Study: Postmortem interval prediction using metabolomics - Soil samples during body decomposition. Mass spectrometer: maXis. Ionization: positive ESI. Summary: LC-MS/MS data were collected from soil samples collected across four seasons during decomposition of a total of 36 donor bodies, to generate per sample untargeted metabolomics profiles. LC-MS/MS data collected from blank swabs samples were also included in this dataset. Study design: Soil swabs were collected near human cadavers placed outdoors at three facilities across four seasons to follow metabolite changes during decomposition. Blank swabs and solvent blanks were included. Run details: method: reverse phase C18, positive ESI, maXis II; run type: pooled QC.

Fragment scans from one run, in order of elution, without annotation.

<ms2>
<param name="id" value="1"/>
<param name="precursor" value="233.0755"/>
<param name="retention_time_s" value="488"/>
<m_z>208.9084 233.0766</m_z>
<i>321 10000</i>
</ms2>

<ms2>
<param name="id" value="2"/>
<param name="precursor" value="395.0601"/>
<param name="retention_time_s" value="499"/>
<m_z>195.1109 337.0992 338.0980 354.2046 377.1936 393.1971 393.3012</m_z>
<i>928 10000 2023 723 723 1652 946</i>
</ms2>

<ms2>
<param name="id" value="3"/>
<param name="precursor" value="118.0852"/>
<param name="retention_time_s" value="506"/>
<m_z>101.8989 118.0881</m_z>
<i>1229 10000</i>
</ms2>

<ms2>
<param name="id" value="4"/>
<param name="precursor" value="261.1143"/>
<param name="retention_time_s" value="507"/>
<m_z>153.1214 214.1389 245.0941</m_z>
<i>8774 10000 9124</i>
</ms2>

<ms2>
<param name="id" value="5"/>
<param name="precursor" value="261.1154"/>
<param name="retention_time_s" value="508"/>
<m_z>227.1184 244.1699</m_z>
<i>10000 8949</i>
</ms2>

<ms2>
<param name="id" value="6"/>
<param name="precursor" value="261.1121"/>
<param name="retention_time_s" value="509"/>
<m_z>233.8941 244.1627 261.1151</m_z>
<i>1343 1373 10000</i>
</ms2>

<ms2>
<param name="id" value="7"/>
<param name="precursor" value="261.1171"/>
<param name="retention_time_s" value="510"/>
<m_z>220.8727 225.1614 259.1169</m_z>
<i>5600 10000 5999</i>
</ms2>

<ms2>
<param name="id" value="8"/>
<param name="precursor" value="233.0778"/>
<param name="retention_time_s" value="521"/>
<m_z>178.0983 187.0926 216.0640 233.0751</m_z>
<i>642 938 963 10000</i>
</ms2>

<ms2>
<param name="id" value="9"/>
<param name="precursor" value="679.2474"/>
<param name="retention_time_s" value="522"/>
<m_z>337.1018 338.1097 339.1140 365.1327 366.0903 366.1335 367.1473 551.3265 663.4410</m_z>
<i>4807 1309 514 10000 246 1896 373 207 360</i>
</ms2>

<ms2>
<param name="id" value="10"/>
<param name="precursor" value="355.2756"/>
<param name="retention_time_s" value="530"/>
<m_z>162.9325 222.0461 245.1554 299.0446 315.1064 353.2652 353.2884 355.2754</m_z>
<i>270 892 1204 768 851 498 623 10000</i>
</ms2>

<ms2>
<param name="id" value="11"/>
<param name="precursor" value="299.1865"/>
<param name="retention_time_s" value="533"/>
<m_z>211.1351 251.2357</m_z>
<i>10000 8001</i>
</ms2>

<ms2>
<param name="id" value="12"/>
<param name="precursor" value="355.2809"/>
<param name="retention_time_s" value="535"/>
<m_z>211.1786 222.0420 280.1388 353.2098 353.2682 355.2818</m_z>
<i>448 1045 1045 1020 970 10000</i>
</ms2>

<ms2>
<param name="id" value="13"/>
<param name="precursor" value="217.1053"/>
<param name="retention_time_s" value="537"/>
<m_z>216.1144 217.0654 217.1049</m_z>
<i>1041 1245 10000</i>
</ms2>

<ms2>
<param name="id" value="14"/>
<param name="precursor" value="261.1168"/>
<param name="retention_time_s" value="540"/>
<m_z>259.1276</m_z>
<i>10000</i>
</ms2>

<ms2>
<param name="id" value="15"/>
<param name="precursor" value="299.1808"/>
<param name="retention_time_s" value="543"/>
<m_z>227.1521 280.1978 297.1158 299.1813</m_z>
<i>2039 1229 1368 10000</i>
</ms2>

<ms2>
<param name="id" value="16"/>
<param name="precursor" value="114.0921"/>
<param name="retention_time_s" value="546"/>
<m_z>113.0757 114.0239 114.0368 114.0906</m_z>
<i>1063 1493 1166 10000</i>
</ms2>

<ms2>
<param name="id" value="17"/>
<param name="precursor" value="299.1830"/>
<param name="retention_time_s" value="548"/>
<m_z>212.0775 220.2117 241.1369 251.2132 281.0992 281.2610 297.2722 299.1849</m_z>
<i>1081 1937 2612 2252 1711 1577 2162 10000</i>
</ms2>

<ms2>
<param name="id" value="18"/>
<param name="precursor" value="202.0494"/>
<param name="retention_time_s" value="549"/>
<m_z>201.0753 202.0115 202.0506</m_z>
<i>1528 2361 10000</i>
</ms2>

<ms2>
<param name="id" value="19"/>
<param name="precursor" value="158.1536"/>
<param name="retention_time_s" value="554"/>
<m_z>116.8404 139.0792 158.1524</m_z>
<i>542 1246 10000</i>
</ms2>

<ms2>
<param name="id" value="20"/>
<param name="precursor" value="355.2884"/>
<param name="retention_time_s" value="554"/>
<m_z>188.0529 231.1458 233.0867 339.2123 353.0700 353.2712</m_z>
<i>10000 9167 9724 3474 6667 8195</i>
</ms2>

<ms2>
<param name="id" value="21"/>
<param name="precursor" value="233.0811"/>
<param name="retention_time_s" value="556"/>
<m_z>175.1063 190.9042 233.0815</m_z>
<i>1453 1398 10000</i>
</ms2>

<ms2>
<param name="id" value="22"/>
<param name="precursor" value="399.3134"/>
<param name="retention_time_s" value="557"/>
<m_z>125.0004 163.0594 197.0771 215.0243 299.1083 318.2533 320.1506 337.0984 379.3285 397.2885 397.4471</m_z>
<i>6065 7540 4261 7540 10000 8687 7704 9670 5900 9340 3605</i>
</ms2>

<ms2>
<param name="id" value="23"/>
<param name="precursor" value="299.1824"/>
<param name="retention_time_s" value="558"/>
<m_z>153.1351 212.1035 241.0902 257.2511 277.0366 280.2351</m_z>
<i>4536 10000 4419 4536 2675 7560</i>
</ms2>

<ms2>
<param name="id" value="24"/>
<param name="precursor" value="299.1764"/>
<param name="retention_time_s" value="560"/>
<m_z>229.0953 255.0723 255.1251 279.2466 281.1530 297.2114 297.2575 299.1808</m_z>
<i>1628 1727 1495 1594 1727 532 1760 10000</i>
</ms2>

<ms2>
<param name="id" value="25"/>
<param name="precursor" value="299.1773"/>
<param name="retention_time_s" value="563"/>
<m_z>129.9917 186.1429 205.1576 253.1782 255.1446 279.2092 280.2299 282.2544 283.1491 297.1545</m_z>
<i>6716 6716 7576 9431 7290 5860 2286 6004 5717 10000</i>
</ms2>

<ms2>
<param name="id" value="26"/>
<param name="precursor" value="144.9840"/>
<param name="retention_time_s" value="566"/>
<m_z>105.9563 121.9676 122.9747 126.0825 129.0746 131.9603 144.9804</m_z>
<i>2379 10000 2379 3010 3689 2427 5532</i>
</ms2>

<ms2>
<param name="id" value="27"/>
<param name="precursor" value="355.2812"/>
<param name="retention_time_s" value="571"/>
<m_z>177.1274 287.1476 353.2198 353.3580 355.2790</m_z>
<i>1194 803 1155 665 10000</i>
</ms2>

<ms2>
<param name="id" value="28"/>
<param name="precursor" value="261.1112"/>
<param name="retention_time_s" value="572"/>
<m_z>201.0672 242.8768 243.1367</m_z>
<i>8775 7346 10000</i>
</ms2>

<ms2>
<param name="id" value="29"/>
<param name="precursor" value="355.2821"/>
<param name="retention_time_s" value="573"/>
<m_z>222.0626 303.0533 353.1782 353.2734 355.2834</m_z>
<i>1311 1541 1115 1311 10000</i>
</ms2>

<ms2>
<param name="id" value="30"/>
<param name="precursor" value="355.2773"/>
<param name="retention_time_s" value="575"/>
<m_z>107.9468 129.9811 222.0598 263.1483 286.9652 300.1716 311.1743 329.1409 338.3094 352.0560 355.2798</m_z>
<i>995 1045 1194 2090 1045 1244 597 796 870 448 10000</i>
</ms2>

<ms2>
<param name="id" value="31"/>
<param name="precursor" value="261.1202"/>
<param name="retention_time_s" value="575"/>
<m_z>260.1919 261.0565 261.0817 261.1326</m_z>
<i>1312 1254 1691 10000</i>
</ms2>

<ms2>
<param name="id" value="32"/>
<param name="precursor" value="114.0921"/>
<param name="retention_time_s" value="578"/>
<m_z>114.0325 114.0569 114.0758 114.0925</m_z>
<i>1328 830 2527 10000</i>
</ms2>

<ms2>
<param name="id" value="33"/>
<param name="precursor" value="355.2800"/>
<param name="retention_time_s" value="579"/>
<m_z>279.2347 316.0390 331.9000 338.3383 353.2307 353.2644 353.3186</m_z>
<i>4271 7083 3750 1875 4479 10000 7292</i>
</ms2>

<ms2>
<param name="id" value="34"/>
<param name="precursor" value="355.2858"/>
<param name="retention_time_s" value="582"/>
<m_z>163.0839 236.1328 240.2280 258.1680 277.1143 277.2122 279.2088 285.1432 315.1090 338.3423 353.1935 353.2585</m_z>
<i>7077 5692 5385 4000 10000 5077 6308 8308 5538 6308 8615 7385</i>
</ms2>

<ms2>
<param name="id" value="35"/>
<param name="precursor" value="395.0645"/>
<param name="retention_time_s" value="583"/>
<m_z>126.0796 337.0397 337.1016 337.2102 338.0743 338.1065 339.1036 349.2272 360.2482 377.3275 393.1693</m_z>
<i>1675 765 10000 335 1077 3516 694 383 861 2034 1339</i>
</ms2>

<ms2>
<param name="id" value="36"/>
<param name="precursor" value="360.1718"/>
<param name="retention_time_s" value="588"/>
<m_z>105.0378 162.0849 163.0721 163.2004 221.1224 303.1690</m_z>
<i>4563 901 10000 563 535 1183</i>
</ms2>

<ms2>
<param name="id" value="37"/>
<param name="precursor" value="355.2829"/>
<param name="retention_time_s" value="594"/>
<m_z>201.8369 280.0039 287.1549 313.1674 351.2734 353.2119</m_z>
<i>6948 5764 7288 5932 6440 10000</i>
</ms2>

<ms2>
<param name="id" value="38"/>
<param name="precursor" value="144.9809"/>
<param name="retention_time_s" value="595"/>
<m_z>85.0342 103.9498 121.9661 131.9500 144.9845</m_z>
<i>780 499 10000 796 9893</i>
</ms2>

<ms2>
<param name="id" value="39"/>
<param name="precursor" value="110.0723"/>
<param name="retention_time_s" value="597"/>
<m_z>109.0755 110.0733</m_z>
<i>1672 10000</i>
</ms2>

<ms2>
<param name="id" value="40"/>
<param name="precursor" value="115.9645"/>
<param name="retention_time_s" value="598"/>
<m_z>74.9374 92.9475 98.9644 105.9334 106.9472 110.9529 115.9650</m_z>
<i>975 2008 838 760 1014 1326 10000</i>
</ms2>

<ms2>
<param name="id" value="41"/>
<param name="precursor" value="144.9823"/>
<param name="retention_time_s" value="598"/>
<m_z>84.9480 103.9581 114.9596 116.9276 116.9499 116.9737 119.9736 121.9655 122.9626 123.9649 131.9627 132.9686 133.9553 133.9806</m_z>
<i>1440 2729 3675 2197 1932 3636 1970 10000 1742 2387 1932 4015 1894 2348</i>
</ms2>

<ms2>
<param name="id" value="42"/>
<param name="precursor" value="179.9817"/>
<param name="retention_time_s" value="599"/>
<m_z>96.9078 96.9740 97.9358 107.0858 111.9691 115.9601 125.9301 129.9777 138.9579 139.9650 140.9193 140.9527 146.9887 148.9598 155.9334 157.9736 159.9579 171.9947 175.9603 175.9854</m_z>
<i>503 1031 1296 1111 1376 2142 1085 1561 1508 1296 1111 1058 1376 1058 1058 10000 1455 1508 1825 1243</i>
</ms2>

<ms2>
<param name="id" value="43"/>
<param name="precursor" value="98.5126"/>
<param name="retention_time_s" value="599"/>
<m_z>87.0049 89.9657 95.5098 98.5148</m_z>
<i>1858 833 1986 10000</i>
</ms2>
